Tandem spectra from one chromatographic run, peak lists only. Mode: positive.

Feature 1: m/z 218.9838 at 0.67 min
Product m/z    Relative
    60.9818          10
    91.0577           9
   121.0350          11
   147.0503          36
   165.0615          18
   167.0373          10
   173.0658          16
   191.0765         100
   216.0401          11
   218.9837          43

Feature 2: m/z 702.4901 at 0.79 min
Product m/z    Relative
    80.9475         100
    82.9446          33
   138.9061          10
   196.8649          18
   198.8617          21
   234.8259          17
   256.8199          18
   290.7879          17
   292.7845          63
   294.7817          45

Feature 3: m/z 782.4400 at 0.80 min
Product m/z    Relative
    80.9475          43
    82.9446          15
   196.8647          34
   198.8619          36
   200.8585          10
   254.8233          55
   256.8203         100
   258.8175          36
   314.7789          15
   316.7754           9

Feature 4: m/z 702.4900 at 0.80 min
Product m/z    Relative
    80.9476         100
    82.9446          38
   196.8649          19
   198.8615          22
   234.8262          18
   254.8233          11
   256.8195          16
   290.7881          19
   292.7846          67
   294.7821          51

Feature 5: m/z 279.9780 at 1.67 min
Product m/z    Relative
    51.0686          23
   135.8704          25
   152.8467          26
   164.9863          62
   167.9974          62
   168.9812          65
   211.9893         100
   231.9664          34
   234.0760          24
   262.1064          53

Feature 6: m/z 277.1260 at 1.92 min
Product m/z    Relative
   235.1695           4
   259.1152         100
   277.1255          50

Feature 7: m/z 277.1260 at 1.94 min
Product m/z    Relative
   235.1693           3
   259.1149         100
   277.1259          51

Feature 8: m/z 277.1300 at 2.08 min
Product m/z    Relative
   235.1678           4
   259.1147         100

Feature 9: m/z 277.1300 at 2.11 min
Product m/z    Relative
   231.1133           2
   235.1693           4
   259.1149         100

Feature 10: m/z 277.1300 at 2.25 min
Product m/z    Relative
   235.1688           4
   259.1150         100

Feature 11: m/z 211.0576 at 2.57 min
Product m/z    Relative
    84.0810           8
   123.0805           6
   151.0755           9
   155.0861           6
   165.0546           6
   165.0914           7
   183.0799           6
   193.0860           8
   206.0433           7
   211.0576         100

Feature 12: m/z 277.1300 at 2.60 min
Product m/z    Relative
   166.0291           6
   231.1129           3
   235.1684           4
   259.1150         100

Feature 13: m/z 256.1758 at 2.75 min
Product m/z    Relative
    68.9224          52
   109.0808          59
   119.8994          55
   126.1281          58
   162.0566          56
   195.1051          64
   197.2185          52
   238.0692         100
   238.1071          88
   238.1452          93

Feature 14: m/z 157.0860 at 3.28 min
Product m/z    Relative
    85.0282          18
    93.0696          22
    95.0852          11
    97.0645          61
    99.0438          28
   111.0802          40
   129.0703          11
   139.0752          54
   142.0779          16
   157.0878         100

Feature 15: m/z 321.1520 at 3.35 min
Product m/z    Relative
   303.1409         100
   321.1499          39

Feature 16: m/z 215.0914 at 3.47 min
Product m/z    Relative
    81.0696         100
   107.0856          12
   109.0646          78
   127.0752          18
   137.0599          27
   151.0751          25
   155.0704          35
   169.0858          28
   170.0269          20
   179.0701          30

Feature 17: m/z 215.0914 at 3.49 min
Product m/z    Relative
    81.0696         100
   109.0646          76
   127.0752          17
   137.0595          29
   151.0753          25
   155.0703          26
   169.0855          23
   170.0270          13
   179.0702          30
   197.0825           9

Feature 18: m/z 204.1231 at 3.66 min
Product m/z    Relative
   109.0648          37
   137.8539          33
   148.0750          33
   162.0127         100
   162.0547          35
   162.1269          35
   176.0705          59
   176.1066          92
   176.1423          36
   195.1856          49

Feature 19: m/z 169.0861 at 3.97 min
Product m/z    Relative
    81.0696          21
    95.0855           7
   109.0646          96
   111.0438          54
   123.0803          64
   127.0753          11
   141.0701          10
   141.0913           7
   151.0752          31
   169.0868         100

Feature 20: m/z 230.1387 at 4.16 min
Product m/z    Relative
   105.0333          23
   202.0867          74
   202.1222          78
   212.1074         100
   214.2332          28

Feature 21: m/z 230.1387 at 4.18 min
Product m/z    Relative
   126.9830          25
   134.9328          23
   170.0816          25
   172.9332          26
   199.0293          25
   199.0465          24
   202.0861          77
   202.1220         100
   212.1085         100
   225.2551          38

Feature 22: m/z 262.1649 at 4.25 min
Product m/z    Relative
    77.9911          57
    84.0806          36
    92.1093          43
   120.0805         100
   159.9053          40
   188.1062          90
   189.8240          58
   198.8171          40
   234.1122          42
   244.1338          97

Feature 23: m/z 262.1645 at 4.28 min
Product m/z    Relative
   120.0804          96
   122.0588          36
   216.0998          61
   218.1160          61
   234.1107          40
   241.8880          37
   244.0966          80
   244.1321         100
   244.1695          60
   260.1242          36

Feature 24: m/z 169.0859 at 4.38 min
Product m/z    Relative
    81.0697          24
    95.0854          15
   109.0645          83
   111.0439          43
   123.0803          93
   125.0598           9
   127.0752          25
   141.0702          13
   151.0755          35
   169.0870         100

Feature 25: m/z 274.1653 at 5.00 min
Product m/z    Relative
   153.0546          39
   160.9875           9
   165.0907          12
   169.0856          12
   215.0903           9
   227.0811           8
   228.0998           8
   246.1447          18
   256.0598         100
   256.0977          14

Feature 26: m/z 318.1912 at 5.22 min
Product m/z    Relative
   100.0757          71
   110.0720          70
   120.0809         100
   167.1064          66
   176.1059          65
   187.0575          76
   272.0903          71
   299.1711         100
   300.0507          71
   300.1276          83

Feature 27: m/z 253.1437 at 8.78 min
Product m/z    Relative
   111.0801          41
   123.0802          41
   137.0596          51
   151.1115          45
   153.0908         100
   175.1114          57
   193.1220          61
   195.1013          88
   235.1308          36
   253.1402          58

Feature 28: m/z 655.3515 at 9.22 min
Product m/z    Relative
   120.0812           2
   235.1088           2
   435.1156           1
   454.0895           1
   487.9305           1
   553.3165           2
   557.3609           1
   597.3446          19
   598.3500           3
   655.3492         100

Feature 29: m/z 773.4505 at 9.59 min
Product m/z    Relative
   773.4498         100

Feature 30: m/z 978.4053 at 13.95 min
Product m/z    Relative
    97.0646          13
   179.1427           8
   207.1377         100
   246.1604           7
   266.0595           8
   336.1008           9
   351.0878          10
   381.0989          29
   399.1104          14
   555.2040          13

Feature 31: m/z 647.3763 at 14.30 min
Product m/z    Relative
    89.0593          11
   298.3154           5
   335.1826         100
   351.1505           7
   352.1497           7
   353.1797          10
   362.7897           5
   369.1584          31
   370.1606          28
   583.3475          21

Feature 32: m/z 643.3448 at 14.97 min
Product m/z    Relative
   295.1024          10
   311.0801          10
   333.1670         100
   351.1686          10
   367.1419          28
   368.1420          12
   369.1816          11
   385.1540          15
   569.2582           6
   597.3260           8

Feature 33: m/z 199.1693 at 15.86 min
Product m/z    Relative
    57.0696          56
    95.0853          14
   107.0852          10
   113.0959         100
   121.1010          16
   123.1166          15
   125.0960          15
   163.1480          24
   181.1585          47
   199.1711          68

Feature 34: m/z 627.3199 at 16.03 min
Product m/z    Relative
   295.0848           4
   313.0954           2
   333.1360          12
   334.1391           2
   351.1472         100
   352.1507          18
   369.1577          82
   370.1611          15
   374.1627           4
   392.1735           2

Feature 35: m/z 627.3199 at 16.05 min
Product m/z    Relative
   295.0849           4
   313.0956           2
   333.1361          12
   334.1394           2
   351.1473         100
   352.1508          18
   369.1578          81
   370.1613          15
   374.1635           4

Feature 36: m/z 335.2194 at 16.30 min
Product m/z    Relative
   111.0052           5
   180.0997           6
   205.0833           9
   220.1069          40
   247.2030          47
   273.2186          16
   289.2141          10
   317.1740          31
   317.2104          67
   335.2209         100

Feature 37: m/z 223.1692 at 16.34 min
Product m/z    Relative
   107.0852          36
   119.0855          28
   121.1008          29
   123.0801          23
   145.1011          24
   147.1168          51
   165.1274          24
   187.1476          30
   205.0858          24
   223.1672         100

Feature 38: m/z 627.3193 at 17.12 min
Product m/z    Relative
   277.0733          10
   295.0846         100
   313.0952          79
   351.1471          29
   369.1576          24
   469.1893           7
   479.1730          16
   497.1835          64
   515.1946           9
   553.2458          24

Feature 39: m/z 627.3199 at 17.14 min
Product m/z    Relative
   277.0760           9
   295.0847         100
   313.0950          90
   351.1468          32
   369.1579          30
   469.1923           8
   479.1699          17
   497.1838          73
   515.1954          10
   553.2507          22

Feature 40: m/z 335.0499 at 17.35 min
Product m/z    Relative
    57.0703           3
   124.0879           3
   151.0751           3
   152.0829           9
   166.0986           5
   193.1220          36
   207.1376          29
   208.1454         100
   240.1352           3
   335.0496          49

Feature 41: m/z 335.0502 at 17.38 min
Product m/z    Relative
    57.0701           4
    95.0851           4
   152.0828          10
   166.0980           4
   181.0677           4
   193.1218          39
   207.1374          28
   208.1453         100
   278.9874           4
   335.0495          52

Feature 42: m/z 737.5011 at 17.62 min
Product m/z    Relative
   119.8767           1
   737.5015         100

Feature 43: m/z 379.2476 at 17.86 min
Product m/z    Relative
   137.0960         100
   141.0910          57
   191.1065          42
   219.1013          48
   247.1331          44
   247.1690          77
   263.1639          43
   275.1639          65
   305.1742          38
   379.2440          59

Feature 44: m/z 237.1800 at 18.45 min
Product m/z    Relative
    57.0697          11
    58.0733           5
   179.1062           7
   180.1097          43
   181.1122         100

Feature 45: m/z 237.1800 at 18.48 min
Product m/z    Relative
    57.0699          11
   179.1066          11
   180.1097          56
   181.1119         100
   194.8090          11

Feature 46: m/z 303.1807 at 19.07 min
Product m/z    Relative
    95.0853         100
   109.1005          90
   121.1007          73
   123.0797          88
   135.0799          63
   135.1156          70
   149.0951          96
   285.1470          65
   285.1846          69
   285.2203          82

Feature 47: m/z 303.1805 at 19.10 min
Product m/z    Relative
   109.0645          73
   109.1007          78
   121.1008          94
   135.0803          64
   145.1005          70
   149.0953          61
   159.1162          65
   171.1169          60
   275.2344          67
   285.2196         100

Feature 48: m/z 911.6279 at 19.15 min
Product m/z    Relative
    96.9847           1
   124.9626           1
   147.0500           1
   183.0981           1
   212.1065           1
   267.8245           1
   441.7466           1
   769.0436           1
   890.8360           1
   911.6263         100

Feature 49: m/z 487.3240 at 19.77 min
Product m/z    Relative
   123.0800           1
   233.1537           1
   429.3177          14
   430.3222           2
   487.3190         100

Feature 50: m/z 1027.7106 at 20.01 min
Product m/z    Relative
   128.9395           2
   198.1544           2
   217.7537           2
   275.7332           2
   340.0684           2
   515.6270           2
   584.9626           2
   732.1386           2
   751.2804           4
  1027.7092         100

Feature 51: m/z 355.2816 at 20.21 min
Product m/z    Relative
    73.0465           1
    91.0570          11
   114.0731           1
   268.9779           3
   285.0092           6
   286.0094           1
   286.9875           1
   303.0196           3
   304.0199           1
   355.2810         100

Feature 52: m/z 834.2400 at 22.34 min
Product m/z    Relative
    91.0571          62
   149.0448          36
   167.0553          71
   225.0428          39
   239.0948          72
   285.0089          36
   299.0614         100
   300.0620          51
   301.0591          45
   359.0279          30

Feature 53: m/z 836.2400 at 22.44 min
Product m/z    Relative
    91.0570          99
   149.0444          41
   167.0551          99
   225.0424          45
   239.0943          71
   241.0913          53
   287.0076          43
   299.0611          98
   300.0615          61
   301.0589         100

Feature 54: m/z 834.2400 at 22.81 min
Product m/z    Relative
    91.0570          64
   149.0446          36
   167.0552          74
   225.0426          39
   239.0946          68
   285.0083          35
   299.0612         100
   300.0617          48
   301.0587          45
   359.0277          31

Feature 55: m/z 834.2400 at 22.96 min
Product m/z    Relative
    91.0571          60
   149.0448          35
   167.0554          72
   225.0428          41
   239.0948          70
   285.0088          38
   299.0615         100
   300.0620          50
   301.0589          42
   359.0280          33

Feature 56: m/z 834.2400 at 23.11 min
Product m/z    Relative
    91.0570          64
   149.0446          34
   167.0552          72
   225.0426          41
   239.0946          74
   285.0087          39
   299.0612         100
   300.0617          50
   301.0587          42
   359.0276          31

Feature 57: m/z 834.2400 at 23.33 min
Product m/z    Relative
    91.0570          56
   149.0446          27
   167.0553          76
   225.0424          43
   239.0946          73
   285.0087          42
   299.0613         100
   300.0611          44
   301.0587          39
   359.0272          33

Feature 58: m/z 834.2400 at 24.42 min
Product m/z    Relative
    91.0571          61
   149.0448          38
   167.0554          71
   225.0428          38
   239.0948          73
   285.0089          38
   299.0615         100
   300.0621          47
   301.0591          46
   359.0280          29

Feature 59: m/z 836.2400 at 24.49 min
Product m/z    Relative
    91.0571          80
   167.0552          89
   225.0424          47
   239.0947          78
   240.0960          38
   241.0921          44
   299.0615          85
   300.0620          58
   301.0591         100
   361.0252          39

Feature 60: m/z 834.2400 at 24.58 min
Product m/z    Relative
    91.0571          61
   149.0448          34
   167.0553          73
   225.0428          39
   239.0948          73
   285.0089          37
   299.0615         100
   300.0620          46
   301.0590          45
   359.0279          29

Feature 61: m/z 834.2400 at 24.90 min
Product m/z    Relative
    91.0571          57
   167.0554          74
   225.0426          36
   239.0948          75
   285.0085          40
   299.0614         100
   300.0620          40
   301.0591          45
   355.0697          30
   359.0278          36

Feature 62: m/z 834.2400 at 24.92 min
Product m/z    Relative
    91.0570          56
   167.0553          70
   225.0427          34
   239.0946          69
   285.0085          36
   299.0612         100
   300.0618          35
   301.0589          39
   359.0283          33
   361.0254          28

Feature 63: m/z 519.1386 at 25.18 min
Product m/z    Relative
    91.0569          25
   149.0446          14
   167.0549          41
   225.0428           9
   239.0943          10
   281.0509          10
   283.0289           8
   299.0609         100
   344.9765          22
   359.0275          13

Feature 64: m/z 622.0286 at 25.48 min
Product m/z    Relative
   331.9542          27
   393.9689          41
   413.9751          22
   415.9698          20
   455.9851          36
   475.9901          31
   477.9886          51
   540.0059          98
   558.0184          26
   622.0275         100

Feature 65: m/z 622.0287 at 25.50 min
Product m/z    Relative
   331.9532          31
   351.9592          16
   393.9690          41
   413.9781          22
   455.9857          38
   475.9899          27
   477.9862          52
   540.0040          97
   558.0132          29
   622.0269         100

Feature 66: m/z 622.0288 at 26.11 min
Product m/z    Relative
   331.9542          28
   393.9693          57
   413.9740          21
   415.9706          20
   455.9827          37
   475.9972          28
   477.9862          45
   540.0053          87
   558.0139          28
   622.0279         100

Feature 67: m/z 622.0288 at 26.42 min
Product m/z    Relative
   331.9561          23
   393.9705          46
   413.9763          24
   415.9729          19
   455.9843          22
   475.9945          24
   477.9894          42
   540.0058          89
   558.0172          23
   622.0276         100

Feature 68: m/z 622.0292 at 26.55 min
Product m/z    Relative
   289.9426          17
   331.9516          26
   393.9693          40
   413.9756          32
   415.9718          22
   455.9892          30
   475.9900          32
   477.9887          49
   540.0052          81
   622.0288         100

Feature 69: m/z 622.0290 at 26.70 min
Product m/z    Relative
   331.9522          30
   393.9717          49
   413.9788          21
   415.9718          25
   455.9855          31
   475.9951          31
   477.9890          55
   540.0049          90
   558.0123          28
   622.0285         100

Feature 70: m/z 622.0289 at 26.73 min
Product m/z    Relative
   289.9449          16
   331.9543          29
   351.9603          18
   393.9688          41
   455.9835          26
   475.9939          35
   477.9881          51
   540.0053          81
   558.0135          27
   622.0286         100

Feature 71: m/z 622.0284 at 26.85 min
Product m/z    Relative
   331.9524          27
   351.9598          18
   393.9709          37
   413.9786          22
   455.9895          29
   475.9968          21
   477.9880          56
   540.0046          91
   558.0159          29
   622.0276         100

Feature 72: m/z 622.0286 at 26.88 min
Product m/z    Relative
   331.9521          22
   351.9622          18
   393.9684          40
   415.9718          23
   455.9864          26
   475.9920          34
   477.9872          42
   540.0063          81
   558.0153          20
   622.0283         100

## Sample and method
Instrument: LTQ Orbitrap Elite
Run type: blank
Dataset: Non-targted LC-MS/MS of Ostreopsis exometabolome from culture PPL extracts and PLTX standard
Tags: Ostreopsis, DOM, exometabolome
Accession: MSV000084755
